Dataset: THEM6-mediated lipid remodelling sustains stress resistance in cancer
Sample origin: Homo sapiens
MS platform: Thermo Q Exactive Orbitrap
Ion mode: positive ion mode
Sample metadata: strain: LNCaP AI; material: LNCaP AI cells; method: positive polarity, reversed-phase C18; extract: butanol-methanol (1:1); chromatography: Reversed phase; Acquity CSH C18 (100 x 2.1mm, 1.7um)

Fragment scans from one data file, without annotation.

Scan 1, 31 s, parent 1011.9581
<mz>414.2699</mz><i>343</i>
<mz>415.2584</mz><i>424</i>
<mz>441.2710</mz><i>999</i>
<mz>500.7994</mz><i>243</i>
<mz>502.3275</mz><i>307</i>
<mz>514.6638</mz><i>232</i>
<mz>539.2351</mz><i>239</i>
<mz>546.3453</mz><i>470</i>
<mz>591.3657</mz><i>327</i>
<mz>854.5233</mz><i>352</i>
<mz>855.5341</mz><i>330</i>
<mz>872.5430</mz><i>477</i>

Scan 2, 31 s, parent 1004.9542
<mz>415.2587</mz><i>535</i>
<mz>441.2735</mz><i>999</i>
<mz>485.2957</mz><i>694</i>
<mz>502.3229</mz><i>712</i>
<mz>608.3913</mz><i>623</i>
<mz>809.5320</mz><i>606</i>
<mz>920.8273</mz><i>628</i>

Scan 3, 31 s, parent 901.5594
<mz>415.2551</mz><i>845</i>
<mz>441.2686</mz><i>564</i>
<mz>529.3217</mz><i>332</i>
<mz>546.3543</mz><i>404</i>
<mz>590.3688</mz><i>411</i>
<mz>635.3959</mz><i>670</i>
<mz>661.4061</mz><i>541</i>
<mz>678.4285</mz><i>547</i>
<mz>767.4554</mz><i>999</i>
<mz>787.4931</mz><i>517</i>
<mz>854.5311</mz><i>399</i>
<mz>855.5248</mz><i>513</i>
<mz>872.5385</mz><i>468</i>
<mz>898.2858</mz><i>397</i>
<mz>899.5549</mz><i>512</i>

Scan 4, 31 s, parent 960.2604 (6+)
<mz>397.2458</mz><i>999</i>
<mz>415.2553</mz><i>532</i>
<mz>471.9179</mz><i>478</i>
<mz>659.3751</mz><i>542</i>
<mz>834.0226</mz><i>778</i>
<mz>1093.6620</mz><i>608</i>
<mz>1180.7188</mz><i>668</i>
<mz>2017.1953</mz><i>662</i>
<mz>2219.3889</mz><i>706</i>
<mz>2220.3354</mz><i>787</i>
<mz>2537.3765</mz><i>747</i>
<mz>2829.2214</mz><i>774</i>
<mz>3401.1848</mz><i>899</i>

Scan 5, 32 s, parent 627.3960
<mz>415.2553</mz><i>463</i>
<mz>459.2819</mz><i>999</i>
<mz>502.3224</mz><i>267</i>
<mz>503.3107</mz><i>570</i>
<mz>547.3370</mz><i>292</i>
<mz>591.3610</mz><i>517</i>
<mz>608.3833</mz><i>397</i>

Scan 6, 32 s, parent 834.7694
<mz>502.8457</mz><i>753</i>
<mz>541.1297</mz><i>999</i>
<mz>723.4455</mz><i>828</i>

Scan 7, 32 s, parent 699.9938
<mz>405.2302</mz><i>587</i>
<mz>411.1841</mz><i>668</i>
<mz>415.2521</mz><i>659</i>
<mz>441.2707</mz><i>703</i>
<mz>503.3116</mz><i>999</i>
<mz>547.3367</mz><i>819</i>

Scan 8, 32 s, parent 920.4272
<mz>415.2532</mz><i>735</i>
<mz>485.3008</mz><i>635</i>
<mz>503.3056</mz><i>681</i>
<mz>529.3214</mz><i>999</i>
<mz>617.3759</mz><i>722</i>
<mz>767.4701</mz><i>783</i>
<mz>784.4821</mz><i>611</i>
<mz>801.1457</mz><i>568</i>
<mz>835.6351</mz><i>656</i>
<mz>854.5255</mz><i>809</i>
<mz>872.5509</mz><i>774</i>
<mz>890.5002</mz><i>651</i>

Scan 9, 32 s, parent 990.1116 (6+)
<mz>414.2694</mz><i>395</i>
<mz>441.2730</mz><i>999</i>
<mz>634.3948</mz><i>380</i>
<mz>635.3892</mz><i>373</i>
<mz>723.4565</mz><i>374</i>
<mz>855.5354</mz><i>384</i>
<mz>986.6180</mz><i>379</i>
<mz>1001.9595</mz><i>362</i>
<mz>1130.1940</mz><i>393</i>
<mz>1136.7019</mz><i>378</i>
<mz>1207.7213</mz><i>409</i>
<mz>1402.8822</mz><i>402</i>
<mz>1488.8986</mz><i>513</i>
<mz>1920.8728</mz><i>387</i>
<mz>2297.2231</mz><i>361</i>
<mz>3527.4285</mz><i>392</i>
<mz>3625.5596</mz><i>394</i>
<mz>3671.1667</mz><i>433</i>

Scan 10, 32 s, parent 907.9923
<mz>415.2551</mz><i>742</i>
<mz>441.2702</mz><i>916</i>
<mz>459.2848</mz><i>572</i>
<mz>485.2975</mz><i>739</i>
<mz>487.4856</mz><i>781</i>
<mz>547.3375</mz><i>999</i>
<mz>591.3726</mz><i>620</i>

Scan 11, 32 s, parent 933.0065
<mz>405.8596</mz><i>880</i>
<mz>517.0343</mz><i>982</i>
<mz>595.8890</mz><i>999</i>
<mz>837.4908</mz><i>961</i>

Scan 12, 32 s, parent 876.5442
<mz>426.9932</mz><i>838</i>
<mz>441.2720</mz><i>999</i>
<mz>517.1102</mz><i>552</i>
<mz>723.4476</mz><i>707</i>

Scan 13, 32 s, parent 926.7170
<mz>503.8815</mz><i>871</i>
<mz>772.0460</mz><i>694</i>
<mz>855.5406</mz><i>999</i>

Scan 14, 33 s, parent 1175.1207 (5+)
<mz>500.6739</mz><i>502</i>
<mz>541.1538</mz><i>553</i>
<mz>600.1647</mz><i>483</i>
<mz>623.5315</mz><i>648</i>
<mz>1306.0854</mz><i>696</i>
<mz>1545.2660</mz><i>599</i>
<mz>2068.3096</mz><i>704</i>
<mz>4926.2817</mz><i>999</i>

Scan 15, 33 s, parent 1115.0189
<mz>562.4243</mz><i>999</i>
<mz>855.5095</mz><i>926</i>

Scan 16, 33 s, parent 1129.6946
<mz>575.4277</mz><i>999</i>

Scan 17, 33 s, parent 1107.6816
<mz>792.1163</mz><i>930</i>
<mz>858.8436</mz><i>999</i>
<mz>861.3133</mz><i>925</i>

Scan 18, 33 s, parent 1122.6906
<mz>418.2548</mz><i>813</i>
<mz>731.4595</mz><i>999</i>
<mz>773.7192</mz><i>834</i>

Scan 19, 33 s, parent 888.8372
<mz>617.5919</mz><i>990</i>
<mz>659.4088</mz><i>999</i>

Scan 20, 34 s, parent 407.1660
<mz>67.0478</mz><i>861</i>
<mz>346.4095</mz><i>999</i>

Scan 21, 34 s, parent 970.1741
<mz>484.1951</mz><i>999</i>

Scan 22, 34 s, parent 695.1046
<mz>437.0241</mz><i>999</i>
<mz>540.5976</mz><i>959</i>

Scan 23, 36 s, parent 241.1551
<mz>58.0652</mz><i>5</i>
<mz>62.9821</mz><i>5</i>
<mz>103.0625</mz><i>6</i>
<mz>199.9905</mz><i>8</i>
<mz>241.1547</mz><i>999</i>

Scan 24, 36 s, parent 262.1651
<mz>85.0287</mz><i>260</i>
<mz>134.0188</mz><i>909</i>
<mz>145.0499</mz><i>149</i>
<mz>164.9306</mz><i>52</i>
<mz>221.0190</mz><i>282</i>
<mz>262.1649</mz><i>999</i>

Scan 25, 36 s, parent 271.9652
<mz>214.0063</mz><i>999</i>
<mz>271.9647</mz><i>182</i>

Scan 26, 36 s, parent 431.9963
<mz>90.9767</mz><i>129</i>
<mz>158.9642</mz><i>179</i>
<mz>159.9676</mz><i>98</i>
<mz>226.9514</mz><i>207</i>
<mz>227.9550</mz><i>180</i>
<mz>374.0370</mz><i>999</i>

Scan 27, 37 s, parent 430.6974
<mz>90.9767</mz><i>371</i>
<mz>158.9642</mz><i>634</i>
<mz>226.9515</mz><i>999</i>

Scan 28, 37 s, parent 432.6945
<mz>90.9766</mz><i>253</i>
<mz>104.1069</mz><i>184</i>
<mz>112.8957</mz><i>44</i>
<mz>158.9638</mz><i>371</i>
<mz>159.9676</mz><i>115</i>
<mz>160.9690</mz><i>47</i>
<mz>168.9640</mz><i>94</i>
<mz>221.0186</mz><i>119</i>
<mz>226.9515</mz><i>397</i>
<mz>227.9546</mz><i>183</i>
<mz>228.0378</mz><i>222</i>
<mz>228.9553</mz><i>242</i>
<mz>280.0921</mz><i>695</i>
<mz>296.0249</mz><i>175</i>
<mz>328.8542</mz><i>50</i>
<mz>374.0372</mz><i>999</i>
<mz>375.0402</mz><i>369</i>

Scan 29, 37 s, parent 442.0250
<mz>374.0370</mz><i>999</i>

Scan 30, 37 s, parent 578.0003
<mz>374.0366</mz><i>999</i>
<mz>396.0201</mz><i>245</i>
<mz>464.0070</mz><i>145</i>
